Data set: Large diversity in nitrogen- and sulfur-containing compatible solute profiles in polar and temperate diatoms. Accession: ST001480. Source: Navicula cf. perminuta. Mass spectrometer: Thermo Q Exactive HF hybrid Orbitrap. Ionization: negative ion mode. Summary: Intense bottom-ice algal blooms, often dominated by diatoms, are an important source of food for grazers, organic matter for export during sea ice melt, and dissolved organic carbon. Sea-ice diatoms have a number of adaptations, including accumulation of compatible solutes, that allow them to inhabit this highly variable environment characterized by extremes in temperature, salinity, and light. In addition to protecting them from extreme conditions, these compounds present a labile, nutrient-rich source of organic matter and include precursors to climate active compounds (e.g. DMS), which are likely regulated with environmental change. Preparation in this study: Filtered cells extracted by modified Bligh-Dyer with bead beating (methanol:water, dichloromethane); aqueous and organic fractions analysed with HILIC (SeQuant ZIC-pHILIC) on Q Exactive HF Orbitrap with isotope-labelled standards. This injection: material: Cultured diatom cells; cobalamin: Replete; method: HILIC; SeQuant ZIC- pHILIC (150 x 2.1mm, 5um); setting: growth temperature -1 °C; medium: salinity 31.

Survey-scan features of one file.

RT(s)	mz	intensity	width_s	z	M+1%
662	128.034	1.8e6	11	1	8
665	132.056	1.1e6	9	-	-
665	188.056	1.5e6	11	-	-
666	214.070	2.2e6	713	-	-
669	106.040	6.4e6	10	1	6
669	83.024	1.4e6	21	-	-
669	102.055	1.3e6	7	-	-
669	91.029	9.2e5	10	-	-
669	61.000	8.6e5	5	-	-
669	145.051	7.5e5	5	-	-
670	85.028	2.4e6	9	1	9
670	60.983	1.1e6	9	-	-
671	358.136	1.7e6	11	1	15
672	211.082	3.0e6	13	-	-
674	164.071	2.3e6	15	1	10
678	61.987	2.7e6	27	-	-
679	109.040	1.1e6	16	-	-
680	107.035	1.3e6	16	-	-
682	346.056	1.2e6	20	1	13
683	351.041	1.4e6	19	1	14
685	317.055	4.4e6	10	1	9
685	60.983	1.3e6	11	-	-
686	155.001	3.4e6	4	-	-
686	61.017	8.6e5	4	-	-
686	60.967	8.4e5	4	-	-
687	168.027	1.2e6	20	-	-
688	147.048	7.1e6	14	1	15
688	315.081	1.2e6	18	1	14
689	102.055	1.7e7	14	1	4
690	128.034	1.9e7	14	1	6
691	146.045	1.3e8	14	-	-
692	343.995	8.9e5	16	-	-
692	403.149	1.9e6	11	1	17
692	83.024	1.6e6	10	-	-
692	109.040	1.5e6	5	-	-
692	60.983	1.3e6	11	-	-
692	91.029	9.1e5	6	-	-
693	171.006	6.1e6	11	-	-
693	318.096	4.3e6	11	1	10
693	291.084	2.5e6	8	1	8
693	256.096	1.7e6	11	-	-
693	197.022	1.5e6	11	-	-
693	476.084	8.3e5	12	1	29
694	106.040	6.5e6	6	-	-
694	329.031	4.4e6	12	1	9
694	107.035	1.9e6	6	-	-
694	313.053	1.3e6	11	1	21
695	164.011	2.5e6	13	2	14
700	214.048	3.1e6	11	1	6
704	132.029	2.8e7	12	1	4
704	88.039	3.0e6	13	-	-
705	486.187	1.5e6	8	-	-
705	60.984	1.1e6	22	-	-
708	353.149	5.3e6	12	-	-
708	147.029	1.3e6	20	-	-
709	273.038	2.3e6	10	1	8
709	522.154	9.7e5	10	-	-
709	80.964	8.9e5	27	-	-
710	145.013	7.9e6	11	1	6
710	171.015	1.8e6	11	-	-
711	167.996	3.6e7	13	1	3
711	101.023	2.8e6	8	1	11
712	121.043	7.1e6	10	1	4
712	117.018	3.6e6	11	-	-
712	150.970	7.4e5	14	-	-
713	60.983	1.1e6	14	-	-
715	61.001	1.3e6	47	-	-
718	60.967	8.5e5	7	-	-
719	61.987	2.5e6	19	-	-
721	60.984	1.2e6	7	-	-
723	61.987	3.1e6	6	-	-
723	60.983	1.2e6	9	-	-
724	107.035	2.3e6	5	-	-
724	145.051	1.1e6	5	-	-
725	106.040	7.4e6	6	1	5
725	83.024	2.2e6	4	-	-
725	109.040	2.1e6	5	-	-
725	132.056	1.2e6	8	-	-
725	91.029	1.2e6	6	-	-
725	65.013	1.1e6	4	-	-
725	92.024	9.7e5	4	-	-
725	68.013	7.6e5	7	-	-
728	61.987	3.3e6	6	-	-
731	165.019	3.5e6	12	1	11
731	60.983	1.3e6	8	-	-
731	121.028	8.0e5	12	-	-
732	193.071	1.0e7	13	1	9
732	175.061	1.2e6	14	-	-
733	323.029	1.1e6	15	-	-
736	60.983	1.1e6	7	-	-
738	60.967	7.4e5	12	-	-
739	61.987	3.1e6	9	-	-
740	61.001	1.2e6	30	-	-
743	61.987	3.0e6	7	-	-
743	60.983	1.3e6	13	-	-
745	61.000	1.1e6	15	-	-
747	65.013	8.4e5	5	-	-
748	133.013	9.8e6	14	1	5
753	60.983	1.4e6	15	-	-
758	107.035	2.7e6	4	-	-
758	145.051	1.2e6	4	-	-
760	353.150	5.6e6	13	-	-
761	416.145	1.2e6	12	-	-
765	83.024	2.1e6	4	-	-
765	107.035	1.8e6	5	-	-
765	109.040	1.6e6	4	-	-
765	65.013	1.0e6	5	-	-
766	261.060	1.1e6	14	1	11
766	243.049	8.3e5	15	-	-
767	60.983	1.2e6	9	-	-
768	61.987	2.7e6	13	-	-
770	116.927	7.6e5	67	-	-
772	60.983	1.2e6	6	-	-
773	60.984	1.2e6	9	-	-
773	74.993	7.9e5	92	-	-
775	61.001	1.4e6	33	-	-
776	107.035	2.0e6	5	-	-
776	171.991	1.7e6	12	-	-
776	83.024	1.5e6	12	-	-
776	91.029	1.1e6	5	-	-
776	145.051	8.8e5	5	-	-
777	61.987	2.8e6	7	-	-
777	60.983	1.1e6	10	-	-
778	241.012	3.7e6	10	1	8
782	145.051	9.8e5	12	-	-
782	65.013	9.7e5	5	-	-
782	92.024	8.2e5	4	-	-
782	131.035	8.2e5	8	-	-
782	136.051	7.5e5	4	-	-
782	148.051	7.4e5	8	-	-
784	302.147	1.1e6	13	1	13
791	60.967	9.8e5	5	-	-
793	61.000	1.3e6	25	-	-
794	301.163	7.6e6	13	1	13
795	259.141	7.1e6	13	1	12
798	62.996	7.3e6	238	-	-
798	140.976	1.2e7	9	-	-
798	95.983	7.6e6	9	-	-
799	65.013	8.8e5	6	-	-
799	68.013	7.7e5	6	-	-
801	107.035	1.7e6	6	-	-
802	275.089	1.2e6	8	-	-
804	118.941	1.0e6	9	-	-
806	60.992	6.8e8	714	-	-
806	106.040	7.3e6	4	-	-
806	60.008	2.1e6	182	-	-
806	96.940	1.2e6	8	-	-
808	216.909	3.8e6	20	-	-
808	216.897	1.0e6	22	-	-
809	61.996	1.1e6	235	-	-
810	60.984	1.1e6	16	-	-
810	96.934	8.0e5	8	-	-
811	314.865	3.9e6	15	1	16
811	176.916	3.0e6	14	-	-
811	97.206	1.4e6	9	-	-
812	96.959	1.7e9	16	1	0
812	194.927	2.8e8	15	1	0
812	97.958	1.3e7	16	-	-
812	79.956	8.4e6	15	-	-
812	195.926	4.6e6	15	-	-
812	96.713	1.3e6	9	-	-
812	292.895	1.3e6	10	-	-
814	106.040	8.1e6	4	-	-
814	176.997	3.2e6	4	-	-
814	107.035	2.6e6	7	-	-
814	96.941	2.5e6	15	-	-
814	96.977	2.4e6	6	-	-
814	174.937	1.2e6	20	-	-
814	330.842	1.2e6	16	-	-
814	96.909	1.0e6	15	-	-
816	61.001	1.2e6	16	-	-
817	176.997	1.8e6	4	-	-
818	106.040	9.2e6	4	-	-
818	107.035	3.4e6	4	-	-
818	109.040	2.0e6	5	-	-
818	91.029	1.2e6	7	-	-
818	145.051	1.1e6	10	-	-
818	97.009	7.5e5	17	-	-
819	60.983	1.3e6	16	-	-
822	128.034	2.1e6	24	-	-
822	61.001	1.2e6	7	-	-
824	61.017	8.5e5	11	-	-
825	61.995	9.8e6	714	-	-
825	118.941	1.1e6	18	-	-
827	136.939	9.9e5	30	-	-
827	60.967	9.2e5	10	-	-
829	259.023	9.4e5	29	-	-
832	88.987	6.8e6	24	-	-
833	61.001	1.2e6	11	-	-
835	98.955	2.9e6	6	-	-
836	60.983	1.1e6	11	-	-
838	107.035	2.2e6	11	1	5
838	132.056	1.2e6	17	-	-
839	191.019	7.7e6	14	1	7
842	60.983	1.1e6	17	-	-
844	60.967	1.2e6	7	-	-
845	194.927	1.3e7	4	-	-
845	61.017	8.2e5	7	-	-
847	60.983	1.1e6	10	-	-
851	61.001	1.1e6	17	-	-
